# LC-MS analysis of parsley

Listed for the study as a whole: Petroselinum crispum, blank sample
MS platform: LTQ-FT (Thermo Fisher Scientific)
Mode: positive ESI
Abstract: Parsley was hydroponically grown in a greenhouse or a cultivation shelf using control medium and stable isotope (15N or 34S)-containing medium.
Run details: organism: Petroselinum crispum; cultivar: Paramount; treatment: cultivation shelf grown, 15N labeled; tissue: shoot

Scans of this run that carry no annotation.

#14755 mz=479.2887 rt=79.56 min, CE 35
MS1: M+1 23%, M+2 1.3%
263.2294 [36]
337.3150 [692]
338.3162 [245]
417.1239 [47]
461.2961 [999]
462.2728 [308]

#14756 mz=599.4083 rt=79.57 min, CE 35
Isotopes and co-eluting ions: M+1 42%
203.1951 [113]
221.1064 [999]
247.2075 [122]
299.3149 [121]
419.3459 [153]
427.3861 [197]
506.9438 [131]
507.5574 [629]
563.4676 [162]
581.3764 [679]

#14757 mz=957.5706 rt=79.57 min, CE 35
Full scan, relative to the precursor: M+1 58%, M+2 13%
461.3359 [90]
478.3323 [282]
479.3003 [999]
577.4384 [66]
635.2173 [52]
658.3157 [45]
823.5935 [81]
835.9609 [46]
920.5598 [41]
938.9938 [68]

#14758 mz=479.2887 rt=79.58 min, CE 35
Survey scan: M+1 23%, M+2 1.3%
264.1900 [32]
338.3641 [651]
339.3969 [314]
418.2814 [45]
462.2585 [999]
463.2574 [495]

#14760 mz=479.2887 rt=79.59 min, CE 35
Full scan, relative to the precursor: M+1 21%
263.2253 [45]
337.3329 [787]
417.2242 [50]
461.2386 [999]

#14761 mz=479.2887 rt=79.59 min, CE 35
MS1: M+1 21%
263.2575 [45]
337.3213 [762]
338.3472 [310]
417.1002 [54]
461.2587 [999]
462.3609 [442]

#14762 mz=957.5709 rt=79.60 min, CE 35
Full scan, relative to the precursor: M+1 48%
337.2245 [290]
440.9722 [62]
443.2108 [70]
461.2774 [67]
478.2999 [449]
479.3080 [999]
567.7051 [86]
880.1020 [100]
913.4717 [72]
938.7375 [80]

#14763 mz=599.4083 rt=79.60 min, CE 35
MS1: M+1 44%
203.1247 [219]
221.1499 [999]
247.1063 [110]
365.1978 [134]
391.3728 [517]
419.2825 [220]
427.4149 [210]
506.8534 [107]
507.5161 [793]
581.4077 [705]

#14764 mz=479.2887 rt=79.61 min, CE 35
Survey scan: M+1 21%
264.2598 [25]
338.3906 [700]
339.3665 [252]
418.1515 [47]
419.2040 [23]
462.2782 [999]
463.3018 [420]

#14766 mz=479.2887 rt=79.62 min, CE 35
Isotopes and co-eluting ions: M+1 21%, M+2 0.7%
307.1699 [22]
337.2992 [710]
417.3090 [51]
461.2781 [999]

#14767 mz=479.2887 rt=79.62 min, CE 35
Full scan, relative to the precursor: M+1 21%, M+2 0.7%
263.2181 [34]
337.3378 [728]
338.3015 [295]
417.1093 [41]
461.2751 [999]
462.3343 [345]

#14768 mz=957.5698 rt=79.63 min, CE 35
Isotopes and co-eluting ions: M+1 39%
337.2397 [138]
435.7987 [58]
461.4240 [210]
478.3997 [349]
479.2321 [999]
585.5162 [44]
920.9738 [52]
938.5908 [48]
939.6375 [193]
942.8310 [44]

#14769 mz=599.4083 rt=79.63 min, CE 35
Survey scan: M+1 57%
221.1423 [999]
247.2074 [98]
299.3077 [144]
373.3881 [109]
391.3824 [348]
419.3232 [122]
427.4785 [214]
507.4694 [685]
563.5502 [151]
581.5363 [691]

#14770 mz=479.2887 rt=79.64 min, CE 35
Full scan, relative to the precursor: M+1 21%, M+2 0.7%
263.2868 [23]
264.2711 [30]
337.3630 [126]
338.3329 [810]
418.2566 [44]
462.2329 [999]
463.3642 [319]

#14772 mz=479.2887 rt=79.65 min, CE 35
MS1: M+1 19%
245.1697 [22]
263.3040 [30]
337.3557 [845]
417.2083 [40]
460.7864 [192]
461.4096 [999]

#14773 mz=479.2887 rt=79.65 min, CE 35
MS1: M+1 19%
263.3246 [49]
337.2882 [748]
338.3417 [417]
417.1964 [47]
418.2796 [28]
461.2543 [999]
462.3435 [472]

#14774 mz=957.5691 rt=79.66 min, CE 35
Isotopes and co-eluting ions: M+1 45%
460.9601 [109]
478.1478 [274]
479.3407 [999]
794.7264 [78]
806.2889 [138]
921.6717 [97]
925.9046 [78]
928.5894 [68]
938.9780 [182]
939.9150 [141]

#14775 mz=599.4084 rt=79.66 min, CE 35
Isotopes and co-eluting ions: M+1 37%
203.2330 [112]
221.1734 [999]
247.2412 [112]
299.2625 [154]
391.2875 [431]
419.3576 [134]
427.4885 [261]
507.4067 [724]
563.5141 [139]
581.5287 [627]

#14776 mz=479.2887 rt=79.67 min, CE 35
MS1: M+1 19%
264.1793 [28]
337.3404 [135]
338.3302 [795]
339.3506 [242]
418.0943 [54]
462.2490 [999]
463.3478 [360]

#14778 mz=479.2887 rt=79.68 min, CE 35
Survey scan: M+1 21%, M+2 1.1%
263.2865 [48]
307.3387 [22]
337.3188 [754]
417.1337 [31]
461.1925 [999]

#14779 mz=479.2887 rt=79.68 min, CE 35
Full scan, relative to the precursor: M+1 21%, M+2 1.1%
337.3516 [830]
338.3775 [445]
417.1319 [50]
461.2856 [999]
462.2707 [581]

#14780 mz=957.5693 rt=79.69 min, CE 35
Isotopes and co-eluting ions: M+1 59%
337.4191 [177]
460.3131 [67]
461.2962 [106]
462.5471 [41]
478.4550 [851]
479.3809 [999]
911.9944 [41]
926.9833 [64]
930.5453 [130]
939.4167 [73]

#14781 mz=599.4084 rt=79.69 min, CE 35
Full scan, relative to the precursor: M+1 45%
203.1843 [125]
221.1871 [999]
299.2203 [106]
365.3945 [94]
391.3681 [295]
419.4379 [131]
427.4474 [205]
507.4667 [707]
563.4431 [119]
581.4609 [578]

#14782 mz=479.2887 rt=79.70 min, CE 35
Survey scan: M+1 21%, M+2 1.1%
264.2861 [33]
338.3846 [669]
418.2022 [40]
462.2481 [999]
463.2816 [402]

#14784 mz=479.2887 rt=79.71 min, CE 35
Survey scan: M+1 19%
245.2667 [20]
263.2795 [56]
417.0294 [41]
461.3347 [999]

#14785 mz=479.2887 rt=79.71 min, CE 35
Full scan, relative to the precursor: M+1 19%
263.3261 [44]
337.3250 [710]
338.4113 [206]
417.1754 [42]
461.2340 [999]
462.3430 [242]

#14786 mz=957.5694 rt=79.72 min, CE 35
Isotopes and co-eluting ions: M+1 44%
337.3225 [146]
460.4088 [36]
461.3536 [91]
478.2189 [287]
479.3068 [999]
811.6956 [55]
885.8934 [50]
912.3096 [42]
938.5451 [63]
939.7632 [56]

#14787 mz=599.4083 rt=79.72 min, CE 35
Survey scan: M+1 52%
203.1296 [121]
221.0854 [999]
247.1838 [91]
299.2181 [139]
391.3998 [370]
419.4244 [152]
427.3151 [186]
507.4020 [627]
563.3911 [114]
581.4885 [638]

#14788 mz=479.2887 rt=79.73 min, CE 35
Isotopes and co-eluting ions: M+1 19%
264.2959 [35]
337.3030 [130]
338.3373 [705]
339.4062 [256]
418.1488 [26]
462.2635 [999]
463.3377 [378]

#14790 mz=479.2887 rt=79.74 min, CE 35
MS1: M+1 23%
245.2040 [22]
263.2400 [36]
337.3802 [744]
417.1859 [41]
461.2088 [999]

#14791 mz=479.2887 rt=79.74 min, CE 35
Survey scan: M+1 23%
245.2419 [26]
263.2950 [31]
337.3380 [783]
338.3252 [252]
417.1525 [49]
461.2766 [999]
462.2710 [294]

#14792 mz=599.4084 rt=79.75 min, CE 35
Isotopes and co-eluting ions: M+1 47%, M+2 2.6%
203.1819 [179]
221.0763 [999]
247.2174 [141]
299.2766 [158]
391.3798 [393]
419.3965 [202]
427.4285 [200]
507.4792 [628]
580.8735 [124]
581.5200 [540]

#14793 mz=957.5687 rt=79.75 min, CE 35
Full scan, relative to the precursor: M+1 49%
337.3845 [232]
461.2740 [221]
478.1679 [473]
479.2451 [999]
698.7228 [64]
869.7003 [68]
895.4429 [104]
921.2596 [70]
935.2003 [73]
939.1789 [104]

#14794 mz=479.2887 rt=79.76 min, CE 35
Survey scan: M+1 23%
246.0696 [35]
263.2273 [39]
308.3265 [21]
337.3731 [260]
338.3423 [802]
418.3180 [34]
435.2577 [21]
461.5382 [82]
462.2945 [888]
463.2980 [999]

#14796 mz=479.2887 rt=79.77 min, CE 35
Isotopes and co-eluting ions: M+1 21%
263.3123 [45]
337.3586 [781]
417.3083 [38]
461.2140 [999]

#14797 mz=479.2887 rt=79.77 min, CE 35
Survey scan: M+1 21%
263.2354 [26]
337.3555 [754]
338.3593 [234]
417.1487 [46]
461.2983 [999]
462.2816 [271]

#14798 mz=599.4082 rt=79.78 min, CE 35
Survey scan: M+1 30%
203.1726 [106]
221.0821 [999]
299.2990 [123]
365.2943 [98]
373.3358 [110]
391.3381 [354]
419.3226 [179]
427.4551 [181]
507.3599 [544]
581.4981 [651]

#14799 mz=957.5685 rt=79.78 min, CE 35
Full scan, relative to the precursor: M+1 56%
337.2365 [207]
460.7332 [58]
461.5455 [108]
478.3784 [280]
479.3964 [999]
895.4410 [67]
907.8492 [48]
911.6138 [52]
920.5912 [66]
935.2422 [55]

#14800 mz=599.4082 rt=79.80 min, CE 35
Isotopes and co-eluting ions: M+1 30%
203.1756 [121]
221.1098 [999]
299.2857 [143]
391.3420 [386]
419.4124 [186]
427.4732 [158]
507.3689 [479]
508.4603 [143]
581.5181 [525]
582.5110 [248]

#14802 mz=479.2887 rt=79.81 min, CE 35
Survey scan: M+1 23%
245.2872 [28]
263.1932 [41]
307.3326 [25]
337.3279 [648]
417.1961 [33]
461.2360 [999]

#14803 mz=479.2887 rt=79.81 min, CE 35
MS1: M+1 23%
263.2538 [52]
264.3232 [21]
337.3653 [760]
338.3985 [340]
417.1292 [53]
418.2133 [22]
461.2898 [999]
462.2980 [455]

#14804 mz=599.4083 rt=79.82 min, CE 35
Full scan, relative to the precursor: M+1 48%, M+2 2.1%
221.1772 [999]
299.2229 [138]
365.2745 [96]
373.4254 [104]
391.3011 [399]
419.5014 [110]
427.3387 [192]
507.4327 [477]
563.4308 [116]
581.6330 [439]

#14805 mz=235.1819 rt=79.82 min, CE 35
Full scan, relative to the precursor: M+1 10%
104.9906 [347]
122.9868 [999]

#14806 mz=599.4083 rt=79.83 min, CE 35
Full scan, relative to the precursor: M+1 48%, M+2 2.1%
221.1238 [999]
299.2968 [181]
365.3627 [143]
391.2954 [369]
419.3174 [161]
427.2850 [191]
507.4287 [485]
508.4448 [167]
581.4116 [452]
582.5524 [175]

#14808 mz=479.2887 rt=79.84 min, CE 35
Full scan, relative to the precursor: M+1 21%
245.2223 [21]
263.3255 [41]
337.3311 [727]
417.2583 [49]
461.1916 [999]

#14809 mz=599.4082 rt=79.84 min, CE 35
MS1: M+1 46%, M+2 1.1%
203.0968 [123]
221.0990 [999]
247.2208 [108]
299.1998 [135]
391.3416 [366]
419.3790 [159]
427.4608 [227]
507.3381 [437]
563.4498 [95]
581.4748 [513]

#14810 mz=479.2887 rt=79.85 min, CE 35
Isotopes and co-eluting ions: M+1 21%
263.2508 [36]
337.2882 [761]
338.3596 [208]
417.1534 [44]
461.2774 [999]
462.2398 [240]

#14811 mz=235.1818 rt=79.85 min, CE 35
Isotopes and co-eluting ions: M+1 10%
104.9574 [371]
122.9678 [999]

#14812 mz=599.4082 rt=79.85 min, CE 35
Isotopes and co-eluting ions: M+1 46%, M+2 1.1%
221.0551 [999]
222.1915 [145]
299.2866 [140]
391.2814 [426]
419.3823 [146]
427.2395 [199]
507.3776 [561]
508.5017 [144]
581.5091 [458]
582.5729 [226]

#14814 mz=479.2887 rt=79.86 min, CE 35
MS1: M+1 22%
263.3299 [45]
337.3336 [709]
417.1867 [63]
461.2376 [999]

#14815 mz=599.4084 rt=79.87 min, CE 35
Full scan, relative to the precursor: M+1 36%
203.1342 [156]
221.1845 [999]
247.1397 [129]
299.2640 [126]
391.3793 [432]
419.2686 [180]
427.4666 [190]
507.4818 [496]
563.5633 [132]
581.4556 [501]

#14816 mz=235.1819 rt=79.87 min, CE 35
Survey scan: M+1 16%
104.9662 [364]
123.0111 [999]

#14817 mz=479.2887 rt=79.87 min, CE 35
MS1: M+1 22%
263.2386 [41]
307.3664 [20]
337.3261 [742]
338.3272 [338]
417.1423 [54]
461.2696 [999]
462.2536 [430]

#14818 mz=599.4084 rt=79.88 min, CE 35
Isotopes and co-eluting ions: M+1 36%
221.1067 [999]
365.3301 [122]
391.3480 [363]
392.3138 [127]
419.3829 [138]
427.3448 [215]
507.3715 [481]
508.3827 [131]
581.4490 [449]
582.5128 [192]

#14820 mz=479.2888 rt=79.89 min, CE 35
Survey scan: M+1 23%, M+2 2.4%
263.2219 [48]
337.3154 [774]
417.0639 [46]
461.2239 [999]

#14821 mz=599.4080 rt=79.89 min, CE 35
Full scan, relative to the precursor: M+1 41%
203.1495 [125]
221.1012 [999]
247.2268 [103]
299.2421 [132]
391.4379 [352]
419.4773 [138]
427.3692 [216]
507.3488 [464]
525.4340 [90]
581.5150 [527]

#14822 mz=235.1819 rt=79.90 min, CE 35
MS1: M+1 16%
104.9989 [340]
122.9931 [999]

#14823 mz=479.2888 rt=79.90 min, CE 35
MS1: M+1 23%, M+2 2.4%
263.2686 [41]
337.3255 [676]
338.3644 [245]
417.1626 [33]
461.2398 [999]
462.2733 [313]

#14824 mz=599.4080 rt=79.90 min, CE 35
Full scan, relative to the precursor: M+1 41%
203.0837 [136]
221.0810 [999]
365.2520 [172]
391.2916 [439]
419.3586 [165]
427.3919 [202]
507.3635 [544]
508.4943 [134]
581.5211 [459]
582.5568 [219]

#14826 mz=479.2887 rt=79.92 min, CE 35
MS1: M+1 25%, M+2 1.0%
263.2365 [43]
337.3024 [770]
417.1220 [43]
461.2234 [999]

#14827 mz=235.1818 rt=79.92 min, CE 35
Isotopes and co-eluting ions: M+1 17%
104.9863 [337]
123.0116 [999]

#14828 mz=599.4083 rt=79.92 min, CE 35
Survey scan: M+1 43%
203.1541 [122]
221.1660 [999]
247.1989 [114]
299.3022 [121]
391.3949 [407]
419.3723 [125]
427.4261 [281]
507.4429 [388]
563.5950 [85]
581.6057 [477]

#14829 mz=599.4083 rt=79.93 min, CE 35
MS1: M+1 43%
221.1042 [999]
222.2019 [126]
247.2077 [126]
299.2875 [165]
391.3362 [459]
419.3598 [211]
427.3343 [175]
507.4605 [513]
581.5054 [536]
582.5935 [203]

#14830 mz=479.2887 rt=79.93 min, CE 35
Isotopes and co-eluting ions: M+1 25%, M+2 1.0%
263.2313 [25]
264.3071 [27]
337.3588 [777]
338.3708 [359]
417.1735 [44]
461.2646 [999]
462.3640 [479]

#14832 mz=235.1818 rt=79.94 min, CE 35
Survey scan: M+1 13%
104.9916 [334]
123.0205 [999]

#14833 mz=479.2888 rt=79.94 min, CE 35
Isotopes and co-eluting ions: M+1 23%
263.2228 [43]
307.3394 [23]
337.3351 [716]
417.1682 [44]
461.2219 [999]

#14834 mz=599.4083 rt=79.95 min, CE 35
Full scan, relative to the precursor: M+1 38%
203.1111 [109]
221.1019 [999]
299.1506 [152]
365.1855 [112]
391.3550 [456]
419.3479 [175]
427.3750 [243]
507.5332 [440]
563.5573 [132]
581.6031 [558]

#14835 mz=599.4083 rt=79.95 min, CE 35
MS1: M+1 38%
203.0923 [123]
221.1053 [999]
247.1358 [120]
299.2184 [136]
391.3082 [387]
419.3058 [186]
507.3624 [484]
508.5030 [120]
581.4883 [510]
582.5847 [187]

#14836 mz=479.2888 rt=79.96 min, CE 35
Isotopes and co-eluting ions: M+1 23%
263.3028 [35]
264.2885 [30]
337.3152 [832]
338.3943 [588]
417.1389 [42]
418.2252 [30]
461.2669 [999]
462.3687 [731]

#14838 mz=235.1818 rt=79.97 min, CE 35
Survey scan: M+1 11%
104.9997 [335]
122.9906 [999]

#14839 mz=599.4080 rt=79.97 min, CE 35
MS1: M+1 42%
203.2324 [95]
221.1118 [999]
299.1787 [139]
365.3880 [90]
391.3977 [390]
419.4083 [205]
427.3574 [212]
507.4099 [493]
563.5785 [118]
581.6169 [447]

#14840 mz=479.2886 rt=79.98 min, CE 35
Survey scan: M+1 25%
337.3333 [778]
417.3023 [40]
461.2484 [999]

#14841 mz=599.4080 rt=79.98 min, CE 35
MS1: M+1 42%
221.1202 [999]
247.1753 [123]
299.2613 [126]
365.2847 [123]
391.3282 [348]
419.3412 [162]
427.3162 [217]
507.3748 [491]
581.5045 [476]
582.4676 [155]

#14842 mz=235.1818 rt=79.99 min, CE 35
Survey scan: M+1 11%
104.9751 [359]
106.0170 [320]
123.0501 [999]
123.9836 [916]
166.0960 [27]

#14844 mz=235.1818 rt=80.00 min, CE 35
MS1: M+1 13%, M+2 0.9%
104.9804 [349]
123.0307 [999]

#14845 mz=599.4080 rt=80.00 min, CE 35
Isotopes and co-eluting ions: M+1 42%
203.1730 [147]
221.1841 [999]
247.2150 [112]
299.2113 [127]
365.3676 [105]
391.3854 [377]
419.3380 [133]
427.3447 [165]
507.3618 [503]
581.4830 [564]

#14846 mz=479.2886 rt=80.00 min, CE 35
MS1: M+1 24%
263.2459 [52]
307.3412 [30]
337.3329 [856]
417.2259 [64]
461.2122 [999]

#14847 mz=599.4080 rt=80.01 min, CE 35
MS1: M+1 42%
203.1838 [113]
221.1799 [999]
299.2447 [119]
365.1558 [106]
391.3013 [291]
419.2394 [164]
427.3305 [140]
507.3727 [505]
581.5054 [411]
582.5048 [142]

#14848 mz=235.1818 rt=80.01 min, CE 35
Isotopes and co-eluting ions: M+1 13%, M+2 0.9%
105.0565 [351]
106.0442 [315]
122.9993 [940]
124.0593 [999]
166.0750 [27]

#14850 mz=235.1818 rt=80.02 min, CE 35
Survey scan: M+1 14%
104.9624 [349]
123.0046 [999]

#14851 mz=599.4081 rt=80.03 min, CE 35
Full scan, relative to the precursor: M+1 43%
203.1956 [170]
221.0636 [999]
247.2694 [126]
299.3073 [185]
391.3197 [361]
419.3799 [187]
427.4276 [200]
506.9175 [118]
507.5722 [362]
581.5886 [510]

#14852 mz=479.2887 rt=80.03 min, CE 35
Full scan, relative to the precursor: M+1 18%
263.2697 [53]
337.3311 [815]
417.2847 [49]
461.2004 [999]

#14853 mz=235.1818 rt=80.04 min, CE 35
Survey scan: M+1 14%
104.9794 [349]
105.9831 [370]
122.9953 [942]
123.9852 [999]

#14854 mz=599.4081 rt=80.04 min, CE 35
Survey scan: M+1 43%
221.1003 [999]
299.1805 [138]
365.3723 [144]
391.3000 [372]
419.3498 [168]
427.3915 [166]
507.4349 [427]
508.4725 [131]
581.4466 [466]
582.5026 [204]

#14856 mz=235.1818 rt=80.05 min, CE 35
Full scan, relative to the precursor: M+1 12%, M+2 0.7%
104.9553 [356]
122.9837 [999]

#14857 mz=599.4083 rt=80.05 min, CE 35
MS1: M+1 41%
203.2208 [95]
221.0798 [999]
299.2759 [155]
365.2985 [99]
391.2772 [305]
419.3890 [129]
427.3442 [202]
507.3236 [465]
563.5463 [120]
581.6120 [498]

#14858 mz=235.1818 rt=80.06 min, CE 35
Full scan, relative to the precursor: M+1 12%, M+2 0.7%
104.9964 [329]
106.0120 [332]
123.0051 [876]
123.9973 [999]
166.1277 [23]

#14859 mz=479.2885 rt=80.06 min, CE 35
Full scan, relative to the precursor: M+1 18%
245.2430 [24]
307.3799 [29]
337.3533 [759]
417.3118 [57]
461.2326 [999]

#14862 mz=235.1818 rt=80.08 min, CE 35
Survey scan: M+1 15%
105.0207 [357]
123.0133 [999]

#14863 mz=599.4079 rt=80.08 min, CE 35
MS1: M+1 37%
203.1488 [146]
221.0610 [999]
247.2017 [112]
299.3322 [167]
391.4242 [379]
419.4558 [222]
427.3616 [304]
507.5351 [552]
563.4706 [143]
581.3888 [651]

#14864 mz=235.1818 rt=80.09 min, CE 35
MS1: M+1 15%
104.9634 [352]
106.0599 [330]
122.9955 [882]
123.9829 [999]
166.1853 [21]

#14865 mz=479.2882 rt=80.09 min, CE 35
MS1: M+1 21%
263.2295 [30]
307.2713 [21]
337.3397 [743]
417.1471 [36]
461.2351 [999]

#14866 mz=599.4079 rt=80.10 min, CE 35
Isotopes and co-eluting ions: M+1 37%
221.0888 [999]
247.1715 [144]
299.3042 [148]
391.2725 [407]
419.3864 [163]
507.4225 [664]
508.5275 [190]
563.5252 [143]
581.5456 [746]
582.5391 [330]

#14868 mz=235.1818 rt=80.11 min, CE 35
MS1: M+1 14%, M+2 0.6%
104.9955 [364]
122.9931 [999]

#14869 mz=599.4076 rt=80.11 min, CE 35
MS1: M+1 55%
203.1424 [131]
221.1700 [999]
299.3293 [137]
391.4101 [450]
419.3735 [159]
427.4677 [176]
507.3578 [792]
563.5313 [150]
580.9490 [179]
581.5640 [507]

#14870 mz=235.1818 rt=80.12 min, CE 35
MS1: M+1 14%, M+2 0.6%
104.9955 [326]
106.0155 [328]
123.0501 [935]
124.1063 [999]
166.0521 [23]

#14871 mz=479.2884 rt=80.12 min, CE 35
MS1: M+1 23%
263.2799 [34]
337.3401 [757]
417.2803 [37]
461.2481 [999]

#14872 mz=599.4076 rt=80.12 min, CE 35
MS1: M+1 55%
221.0822 [999]
299.2128 [119]
365.3744 [91]
391.4025 [278]
419.3876 [149]
507.3788 [657]
508.5098 [253]
563.4792 [113]
581.4911 [665]
582.4930 [294]

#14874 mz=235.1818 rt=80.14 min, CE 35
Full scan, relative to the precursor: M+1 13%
104.9890 [352]
122.9783 [999]

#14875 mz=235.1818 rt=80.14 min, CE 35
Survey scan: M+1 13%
104.9910 [327]
106.0166 [323]
122.9977 [827]
123.9990 [999]
166.1371 [21]

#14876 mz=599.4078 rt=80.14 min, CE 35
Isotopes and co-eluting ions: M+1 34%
221.1828 [958]
247.0455 [156]
299.2407 [227]
391.2776 [441]
419.4030 [171]
427.4734 [205]
507.3201 [999]
563.6173 [167]
580.8495 [221]
581.5276 [807]

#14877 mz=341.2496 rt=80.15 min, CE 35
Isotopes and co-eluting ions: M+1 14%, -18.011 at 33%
109.0805 [25]
121.0146 [23]
135.0631 [40]
147.0060 [25]
149.1441 [26]
161.1243 [23]
217.1739 [22]
231.1684 [21]
305.2432 [23]
323.2760 [999]

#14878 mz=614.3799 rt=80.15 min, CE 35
295.1230 [129]
362.1794 [133]
377.0745 [198]
423.3387 [163]
464.3773 [127]
561.3438 [177]
567.9792 [155]
595.5388 [999]
596.4916 [529]
605.2139 [169]

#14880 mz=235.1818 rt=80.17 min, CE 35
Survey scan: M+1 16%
104.9494 [352]
123.0055 [999]

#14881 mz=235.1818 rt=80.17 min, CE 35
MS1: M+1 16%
104.9986 [325]
105.9785 [355]
123.0263 [971]
124.0973 [999]
166.0686 [31]

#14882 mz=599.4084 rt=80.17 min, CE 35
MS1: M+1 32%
209.0215 [109]
221.0833 [999]
247.2327 [167]
299.2906 [156]
391.4065 [438]
419.3495 [135]
427.3340 [186]
507.4089 [844]
580.8127 [127]
581.5590 [857]

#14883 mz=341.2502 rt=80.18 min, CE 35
109.0582 [21]
121.0683 [33]
135.1113 [38]
149.0025 [26]
161.0471 [24]
217.1812 [22]
245.2408 [21]
247.2338 [56]
305.2177 [24]
323.2326 [999]

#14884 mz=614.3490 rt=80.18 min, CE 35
239.0550 [110]
341.3194 [182]
501.4067 [140]
509.2086 [134]
521.3965 [120]
567.5550 [126]
568.4036 [127]
577.4238 [119]
595.4731 [674]
596.3051 [999]

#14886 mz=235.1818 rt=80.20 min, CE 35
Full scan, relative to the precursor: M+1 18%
104.9887 [367]
123.0138 [999]

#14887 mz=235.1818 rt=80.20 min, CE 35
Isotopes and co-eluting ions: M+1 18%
104.9859 [312]
106.0479 [343]
123.0075 [820]
123.9786 [999]
166.0838 [34]

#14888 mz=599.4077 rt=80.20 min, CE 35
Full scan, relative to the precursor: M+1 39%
203.0818 [147]
221.0580 [999]
299.3458 [130]
365.4056 [151]
391.3302 [230]
427.4654 [246]
506.8547 [154]
507.5322 [939]
525.3497 [130]
581.3759 [943]

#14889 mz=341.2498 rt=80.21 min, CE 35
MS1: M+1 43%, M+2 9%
121.0390 [23]
135.1441 [43]
147.0984 [23]
149.1517 [29]
231.1705 [20]
247.2784 [58]
305.2781 [28]
323.2598 [999]

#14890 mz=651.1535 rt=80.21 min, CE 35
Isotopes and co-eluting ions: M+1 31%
271.1609 [999]
403.1234 [31]
433.1093 [65]
475.2789 [50]
519.1617 [687]
565.1008 [49]
632.4760 [43]
633.4133 [70]

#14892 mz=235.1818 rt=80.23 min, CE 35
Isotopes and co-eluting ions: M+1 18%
104.9715 [359]
123.0173 [999]

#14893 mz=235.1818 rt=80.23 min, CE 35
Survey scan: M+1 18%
104.9996 [324]
105.9564 [352]
122.9916 [908]
123.9914 [999]
165.9852 [37]

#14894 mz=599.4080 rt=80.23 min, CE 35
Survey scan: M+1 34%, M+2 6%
221.1615 [875]
299.2679 [193]
364.3270 [101]
391.2757 [224]
419.3726 [102]
427.4592 [207]
507.4349 [999]
563.6052 [139]
580.5092 [102]
581.4519 [898]

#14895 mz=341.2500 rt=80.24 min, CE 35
108.9854 [21]
135.1243 [32]
147.0205 [20]
247.2968 [45]
305.3346 [24]
323.2700 [999]

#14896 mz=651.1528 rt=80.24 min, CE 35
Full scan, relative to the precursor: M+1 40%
271.1530 [999]
403.2419 [33]
433.1796 [62]
475.1702 [30]
501.0865 [40]
519.2325 [634]
565.1446 [61]
607.1719 [21]
632.5816 [38]
633.6008 [41]
